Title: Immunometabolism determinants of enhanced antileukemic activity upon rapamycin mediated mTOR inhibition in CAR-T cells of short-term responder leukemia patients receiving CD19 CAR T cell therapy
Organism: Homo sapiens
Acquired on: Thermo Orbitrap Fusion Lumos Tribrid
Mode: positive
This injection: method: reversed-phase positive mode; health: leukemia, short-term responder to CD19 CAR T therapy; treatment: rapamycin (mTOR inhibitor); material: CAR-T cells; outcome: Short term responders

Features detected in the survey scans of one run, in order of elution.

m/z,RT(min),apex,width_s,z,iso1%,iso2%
339.253,13.80,5.1e5,30,-,-,-
613.319,13.80,3.8e5,66,-,-,-
191.143,13.80,2.9e5,12,-,-,-
116.053,13.81,9.3e5,56,-,-,-
525.304,13.81,5.3e5,35,-,-,-
111.522,13.81,5.1e5,29,-,-,-
459.258,13.81,4.6e5,21,-,-,-
371.205,13.81,4.2e5,36,-,-,-
151.087,13.81,3.0e5,8,-,-,-
422.275,13.81,3.0e5,5,-,-,-
422.239,13.81,3.0e5,10,-,-,-
453.283,13.81,2.8e5,5,-,-,-
183.138,13.81,2.7e5,8,-,-,-
382.316,13.82,1.4e6,5,-,-,-
688.346,13.82,1.1e6,5,-,-,-
103.075,13.82,4.1e5,3,-,-,-
376.197,13.82,3.1e5,5,-,-,-
374.290,13.83,3.8e5,19,-,-,-
253.216,13.83,3.0e5,13,-,-,-
233.154,13.83,3.0e5,5,-,-,-
312.363,13.84,7.8e5,4,-,-,-
523.289,13.84,4.7e5,105,-,-,-
221.117,13.84,3.8e5,42,-,-,-
299.186,13.84,3.0e5,20,-,-,-
366.299,13.84,2.8e5,4,-,-,-
384.296,13.85,8.1e5,4,-,-,-
370.355,13.85,6.2e5,22,-,-,-
100.013,13.85,4.1e5,11,-,-,-
293.137,13.85,4.0e5,22,-,-,-
330.191,13.85,3.1e5,5,-,-,-
147.984,13.85,2.9e5,4,-,-,-
666.434,13.85,2.9e5,6,-,-,-
465.284,13.86,4.1e5,45,-,-,-
286.165,13.86,2.7e5,11,-,-,-
437.194,13.87,1.4e6,5,-,-,-
481.278,13.87,5.5e5,107,-,-,-
511.290,13.87,3.0e5,5,-,-,-
451.268,13.88,5.0e5,35,-,-,-
393.227,13.88,4.5e5,15,-,-,-
499.289,13.88,4.2e5,126,-,-,-
508.275,13.88,2.7e5,6,-,-,-
732.547,13.89,9.7e5,7,1,59,-
388.269,13.89,3.3e5,7,-,-,-
381.263,13.89,3.2e5,39,-,-,-
315.180,13.89,3.0e5,6,-,-,-
153.127,13.89,2.9e5,5,-,-,-
400.379,13.90,8.1e5,4,-,-,-
299.062,13.90,7.9e5,4,-,-,-
787.669,13.90,4.1e5,4,-,-,-
321.168,13.90,3.7e5,4,-,-,-
499.162,13.90,3.6e5,2,-,-,-
248.059,13.90,3.5e5,3,-,-,-
655.366,13.90,3.1e5,6,-,-,-
464.285,13.90,2.8e5,13,-,-,-
494.207,13.91,1.6e6,4,-,-,-
111.522,13.92,6.6e5,13,-,-,-
429.210,13.92,3.9e5,38,-,-,-
785.584,13.92,3.3e5,6,-,-,-
293.137,13.92,3.2e5,4,-,-,-
313.201,13.92,2.7e5,5,-,-,-
241.178,13.93,6.2e5,3,-,-,-
163.133,13.93,3.7e5,3,-,-,-
155.070,13.93,3.2e5,27,-,-,-
479.262,13.93,3.0e5,7,-,-,-
287.148,13.93,3.0e5,27,-,-,-
291.195,13.94,3.9e5,41,-,-,-
383.279,13.95,4.4e5,16,-,-,-
363.252,13.95,3.5e5,29,-,-,-
325.201,13.96,1.5e6,7,1,26,-
506.296,13.96,3.5e5,13,-,-,-
379.246,13.96,3.5e5,9,-,-,-
299.185,13.96,3.2e5,4,-,-,-
177.091,13.96,2.9e5,14,-,-,-
229.144,13.97,3.6e5,24,-,-,-
195.993,13.97,3.3e5,4,-,-,-
327.253,13.98,9.1e5,9,-,-,-
349.236,13.98,7.8e5,8,-,-,-
384.383,13.98,4.9e5,2,-,-,-
309.243,13.98,4.8e5,31,-,-,-
372.311,13.98,4.7e5,4,-,-,-
203.143,13.98,4.1e5,14,-,-,-
374.254,13.98,3.7e5,13,-,-,-
175.148,13.98,3.6e5,11,-,-,-
165.127,13.98,3.5e5,91,-,-,-
591.299,13.98,3.1e5,7,-,-,-
400.306,13.98,3.1e5,10,-,-,-
366.300,13.98,2.8e5,9,-,-,-
435.309,13.98,2.7e5,5,-,-,-
285.132,13.99,3.7e5,25,-,-,-
404.228,13.99,3.5e5,29,-,-,-
315.180,13.99,3.3e5,5,-,-,-
409.184,13.99,3.3e5,8,-,-,-
405.263,13.99,2.8e5,4,-,-,-
690.362,14.00,1.0e6,5,-,-,-
444.332,14.00,3.6e5,5,-,-,-
304.212,14.00,3.5e5,8,-,-,-
107.086,14.00,3.4e5,25,-,-,-
279.121,14.00,3.2e5,3,-,-,-
385.274,14.01,1.5e6,4,-,-,-
242.202,14.01,8.7e5,57,-,-,-
